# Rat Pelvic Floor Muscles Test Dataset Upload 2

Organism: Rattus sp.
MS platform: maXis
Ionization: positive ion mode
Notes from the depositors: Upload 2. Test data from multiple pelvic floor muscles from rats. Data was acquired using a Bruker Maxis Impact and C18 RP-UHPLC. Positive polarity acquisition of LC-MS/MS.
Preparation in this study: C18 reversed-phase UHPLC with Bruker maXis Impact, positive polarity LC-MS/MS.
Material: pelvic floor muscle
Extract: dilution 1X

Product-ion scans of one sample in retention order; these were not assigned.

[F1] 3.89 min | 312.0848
156.078(1000), 156.012(366), 108.045(333), 245.105(141), 154.062(111), 155.070(84), 173.059(80), 149.060(71), 218.024(56), 157.082(53), 92.050(49), 157.017(48), 230.080(47), 141.053(43), 157.049(42), 312.086(36)

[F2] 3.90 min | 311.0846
156.078(1000), 156.013(382), 108.045(320), 311.084(202), 245.104(115), 154.063(109), 92.051(94), 218.024(86), 173.059(83), 157.080(77), 155.069(67), 230.081(44), 127.051(33)

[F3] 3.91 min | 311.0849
156.078(1000), 108.046(423), 156.013(366), 311.085(156), 92.051(121), 154.062(111), 245.106(102), 173.060(73), 157.082(61), 218.025(60), 155.069(56), 230.083(54), 127.052(45), 141.055(40), 157.050(39), 109.049(33), 110.061(31)

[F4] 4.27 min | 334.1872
149.059(1000), 105.034(308), 150.063(175), 169.085(63), 97.065(54), 109.064(48)

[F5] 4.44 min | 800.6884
129.103(1000), 120.081(870), 86.097(686), 217.083(603), 104.054(428), 201.125(423), 102.056(373), 84.083(310), 173.093(281), 201.088(268), 330.168(224), 243.081(210), 229.120(191), 131.082(166), 171.075(155), 106.051(152), 348.127(149), 245.077(148), 145.097(146), 72.083(144), 205.100(142), 199.181(142)

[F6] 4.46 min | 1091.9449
217.083(1000), 201.089(729), 477.168(474), 129.103(439), 86.099(435), 459.159(430), 120.081(323), 235.095(303), 104.054(274), 243.082(253), 306.133(232), 590.258(205), 173.092(196), 261.087(195), 201.123(187), 84.083(180), 102.057(178), 348.126(162), 362.139(162), 330.169(160), 72.083(158), 171.114(154)

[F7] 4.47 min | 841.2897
129.103(1000), 120.081(822), 217.083(792), 86.098(717), 104.054(521), 201.125(416), 84.082(352), 173.093(329), 102.056(317), 201.088(292), 243.082(253), 330.169(231), 245.078(184), 229.119(168), 106.051(152), 257.200(148), 403.149(143), 171.077(139), 235.095(129), 348.125(126), 288.121(124), 84.046(123)

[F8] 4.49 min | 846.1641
129.103(1000), 120.082(817), 217.083(771), 86.098(720), 104.054(500), 201.124(419), 201.088(357), 84.082(330), 102.056(323), 173.093(284), 243.081(226), 330.169(201), 106.051(159), 229.120(157), 403.149(147), 459.160(142), 72.083(138), 171.114(137), 257.199(137), 84.046(137), 288.122(133), 171.077(130)

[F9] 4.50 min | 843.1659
129.103(1000), 120.081(901), 86.098(727), 217.083(697), 104.054(509), 201.124(462), 84.083(322), 201.088(315), 102.056(306), 243.082(265), 173.092(256), 330.169(199), 72.083(170), 229.120(153), 257.199(153), 348.125(145), 288.121(143), 84.046(133), 403.151(132), 459.159(132), 110.072(126), 259.096(123)

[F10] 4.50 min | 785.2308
120.082(1000), 129.103(985), 217.083(516), 86.098(511), 104.053(400), 201.124(378), 84.082(302), 102.056(294), 173.093(198), 201.088(174), 243.081(173), 229.119(144), 189.088(136), 84.046(135), 257.199(120), 106.049(119), 199.072(115), 159.077(114), 110.071(113), 160.079(111), 330.169(109), 171.077(108)

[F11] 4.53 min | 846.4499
120.082(1000), 129.103(950), 217.084(849), 86.098(841), 104.054(618), 201.125(454), 201.089(401), 84.082(353), 173.094(342), 102.056(335), 330.171(315), 243.082(289), 229.120(223), 257.199(179), 72.083(177), 106.051(175), 288.120(174), 348.125(174), 403.150(165), 459.160(152), 189.087(148), 235.096(145)

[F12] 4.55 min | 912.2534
129.103(1000), 217.084(989), 120.082(867), 86.098(766), 104.054(747), 201.089(490), 201.124(450), 243.083(380), 173.093(366), 102.056(340), 330.170(326), 235.095(273), 477.172(264), 84.082(258), 261.094(247), 348.124(246), 459.160(240), 229.120(212), 106.050(197), 288.123(187), 362.140(160), 306.132(153)

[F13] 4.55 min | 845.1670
129.103(1000), 217.084(828), 120.082(766), 86.098(737), 104.054(535), 201.125(338), 201.089(320), 102.056(299), 84.083(260), 173.093(258), 243.081(237), 330.170(234), 229.121(190), 348.126(173), 131.083(151), 106.051(149), 288.122(143), 403.150(136), 160.080(135), 459.161(134), 261.093(131), 235.094(130)

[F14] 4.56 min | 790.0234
129.103(1000), 120.082(901), 86.098(701), 217.084(587), 104.054(404), 201.124(395), 102.056(334), 84.082(298), 173.093(252), 201.089(182), 243.081(177), 330.169(157), 106.051(151), 160.081(142), 257.199(138), 189.090(132), 288.121(131), 229.122(129), 110.072(126), 171.076(122), 131.083(120), 235.095(117)

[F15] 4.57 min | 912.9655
129.106(1000), 217.088(996), 120.084(936), 86.100(869), 104.056(602), 201.092(454), 243.086(406), 102.058(399), 201.128(392), 110.075(366), 173.097(359), 459.168(301), 330.177(292), 72.084(289), 229.124(268), 288.129(262), 106.053(225), 84.085(219), 348.132(218), 235.101(184), 306.139(175), 477.183(173)

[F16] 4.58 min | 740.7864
120.084(1000), 129.106(932), 110.074(785), 86.100(701), 84.084(328), 217.088(323), 201.129(254), 102.058(205), 104.057(187), 131.084(171), 185.170(165), 72.084(147), 155.086(142), 173.134(134), 654.378(120), 187.148(118), 161.097(115), 201.093(115), 173.097(114), 553.324(112), 127.091(112), 189.093(109)

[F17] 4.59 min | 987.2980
217.088(1000), 129.106(872), 86.100(741), 201.093(656), 120.084(541), 104.056(469), 243.086(461), 102.058(448), 201.130(412), 459.170(411), 261.098(409), 477.180(337), 590.271(270), 306.138(268), 173.096(261), 229.124(260), 330.179(260), 344.137(258), 362.149(230), 348.132(219), 185.170(212), 288.128(203)

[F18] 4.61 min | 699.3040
120.085(1000), 129.107(965), 110.075(893), 86.100(586), 84.084(207), 136.080(203), 72.085(181), 185.170(173), 159.084(166), 226.126(162), 201.130(161), 187.151(161), 131.086(148), 70.070(147), 155.086(135), 225.107(131), 654.385(129), 173.098(123), 189.093(122), 102.059(120), 173.134(112), 553.333(111)

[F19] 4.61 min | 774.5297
110.075(1000), 120.085(998), 129.106(926), 86.100(601), 213.168(268), 654.377(230), 185.170(229), 159.082(215), 226.127(213), 72.083(208), 84.084(198), 155.087(189), 136.081(185), 130.111(182), 338.193(171), 131.086(167), 767.475(153), 187.151(153), 70.069(152), 553.330(144), 173.134(143), 102.059(139)

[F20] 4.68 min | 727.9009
129.103(1000), 110.072(735), 120.082(719), 136.076(604), 86.098(555), 159.093(424), 84.082(355), 84.046(295), 72.083(285), 443.266(249), 102.056(209), 70.067(190), 201.125(180), 213.088(179), 101.072(165), 130.066(154), 217.136(148), 183.151(138), 173.129(133), 245.131(127), 185.093(109), 231.124(108)

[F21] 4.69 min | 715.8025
129.103(1000), 120.082(646), 86.098(578), 136.077(549), 110.072(531), 159.092(449), 84.082(386), 84.046(322), 72.083(245), 443.265(244), 201.125(205), 102.056(199), 70.067(177), 213.089(155), 101.072(151), 173.130(150), 217.135(141), 130.066(134), 183.150(125), 129.067(120), 231.127(117), 157.098(110)

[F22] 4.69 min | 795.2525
129.103(1000), 110.072(748), 120.082(732), 136.076(644), 86.098(617), 159.092(476), 84.082(383), 84.046(375), 443.266(297), 72.083(261), 201.125(248), 70.067(233), 102.056(216), 183.151(211), 101.072(191), 217.134(162), 213.089(157), 245.130(157), 173.130(153), 228.136(149), 231.125(148), 129.066(139)

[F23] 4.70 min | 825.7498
129.103(1000), 86.098(562), 110.072(550), 120.082(535), 159.093(397), 136.076(393), 84.082(302), 443.265(287), 84.046(263), 70.067(203), 72.083(192), 102.056(178), 201.125(174), 101.072(169), 183.150(164), 217.135(143), 185.092(142), 231.126(131), 213.089(121), 173.129(120), 129.066(120), 130.066(117)

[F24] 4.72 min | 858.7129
129.103(1000), 136.077(685), 86.098(530), 120.082(517), 110.072(515), 84.082(359), 159.093(331), 72.083(259), 201.124(257), 183.150(210), 84.046(194), 443.267(180), 70.067(164), 102.055(158), 101.072(143), 130.066(135), 228.135(123), 229.120(119), 258.153(119), 217.135(115), 223.111(112), 129.067(105)

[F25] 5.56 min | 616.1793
616.177(1000), 557.164(318), 558.165(96), 614.182(60), 195.087(32), 559.176(21), 555.167(18), 498.149(15), 556.169(12), 99.042(11), 123.042(10)

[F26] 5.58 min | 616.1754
616.178(1000), 557.163(340), 558.166(134), 614.183(63), 559.166(31), 555.165(31), 195.086(15), 498.150(13)

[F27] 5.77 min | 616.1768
616.177(1000), 572.151(380), 557.163(342), 614.167(277), 558.164(197), 573.151(116), 195.087(63), 574.152(61), 586.159(56), 540.012(47), 311.142(45), 555.145(44), 137.059(41), 528.161(40), 123.042(40), 527.153(39), 181.080(38), 513.141(36), 149.059(34), 139.073(31), 211.092(31), 237.106(30)

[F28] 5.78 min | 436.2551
123.079(1000), 153.091(696), 195.085(657), 99.043(642), 97.070(579), 135.080(456), 251.120(436), 183.100(382)

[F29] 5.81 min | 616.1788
616.175(1000), 572.151(635), 614.165(500), 573.149(261), 557.168(222), 558.165(132), 123.040(120), 586.175(114), 528.159(106), 197.074(92), 574.151(90), 137.057(83), 255.118(68), 195.091(68), 539.999(55), 559.165(47), 329.157(45), 527.143(42), 555.158(40), 121.062(39), 223.093(38), 311.143(37)

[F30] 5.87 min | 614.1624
572.150(1000), 614.163(726), 573.154(376), 557.164(323), 195.089(158), 586.163(147), 528.157(105), 123.041(104), 181.086(103), 513.144(101), 587.160(100), 137.055(99), 527.148(95), 574.149(94), 209.078(94), 115.074(92), 99.045(84), 113.059(81), 155.066(77), 558.166(76), 255.118(70), 554.138(66)

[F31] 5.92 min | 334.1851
149.059(1000), 105.033(314), 150.060(126), 123.082(60), 109.100(49), 275.125(45), 141.088(39)

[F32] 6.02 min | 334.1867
149.059(1000), 105.034(254), 150.063(104), 123.080(81), 123.041(71), 115.074(41), 101.059(40), 277.111(39), 277.136(38), 109.066(37)

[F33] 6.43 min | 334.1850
149.059(1000), 150.062(182), 105.033(180), 123.078(72), 169.084(64), 121.099(56), 221.112(52), 111.047(51)

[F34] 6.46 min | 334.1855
149.058(1000), 105.033(266), 150.064(170), 123.079(85), 97.065(81), 115.076(76), 101.060(59), 125.096(55), 169.086(51), 121.100(44)

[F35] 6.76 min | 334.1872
149.059(1000), 105.034(325), 150.061(163), 123.079(134), 119.084(79), 113.062(62), 137.100(55), 169.082(49), 139.070(46), 121.105(45), 273.105(45)

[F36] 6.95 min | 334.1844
149.059(1000), 105.035(307), 150.062(219), 123.080(94), 97.064(87), 101.062(63), 240.267(61), 277.139(56), 95.088(54), 109.062(54)

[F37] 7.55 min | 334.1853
149.059(1000), 105.034(298), 97.066(136), 150.063(114), 115.075(95), 125.098(79), 109.066(71), 123.081(64), 139.114(57), 124.085(49), 169.089(45)

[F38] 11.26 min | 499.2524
123.042(1000), 255.122(476), 223.096(438), 181.083(353), 209.079(313), 237.111(313), 179.067(306), 195.097(299), 197.078(253), 137.057(246), 309.167(238), 165.051(221), 179.104(220), 295.151(209), 235.131(207), 253.107(204), 369.193(193), 74.098(191), 121.062(190), 193.083(190), 313.165(186), 239.126(177)

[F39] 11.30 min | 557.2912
123.041(1000), 181.084(594), 137.055(549), 255.121(370), 195.095(353), 237.110(326), 267.121(271), 183.063(259), 223.095(257), 197.078(255), 193.085(248), 253.142(246), 221.112(245), 179.068(242), 253.105(238), 177.089(215), 123.079(209), 179.104(195), 295.120(187), 555.279(183), 251.123(175), 427.235(168)

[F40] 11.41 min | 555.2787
123.041(1000), 181.082(544), 137.057(455), 237.108(448), 195.097(407), 223.094(295), 193.083(286), 179.068(276), 197.079(273), 555.283(266), 267.119(259), 165.053(255), 209.079(242), 311.147(227), 295.149(206), 425.217(193), 121.064(189), 239.126(186), 253.105(184), 253.143(177), 249.108(165), 293.173(163)

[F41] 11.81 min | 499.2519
123.041(1000), 255.118(465), 181.083(415), 137.055(386), 195.097(377), 237.108(324), 121.062(323), 251.124(307), 223.095(293), 253.139(264), 209.080(221), 177.088(220), 497.263(207), 74.098(202), 295.151(182), 499.249(181), 239.124(178), 309.168(168), 193.084(165), 311.146(163), 179.102(156), 221.114(152)

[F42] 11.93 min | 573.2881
123.041(1000), 197.077(602), 181.082(575), 137.057(487), 195.099(442), 311.144(371), 255.121(353), 237.109(333), 329.156(330), 193.083(309), 209.077(285), 165.053(256), 267.120(256), 573.288(251), 253.140(248), 295.151(240), 183.062(225), 313.164(215), 251.124(214), 223.094(204), 253.103(199), 74.100(196)
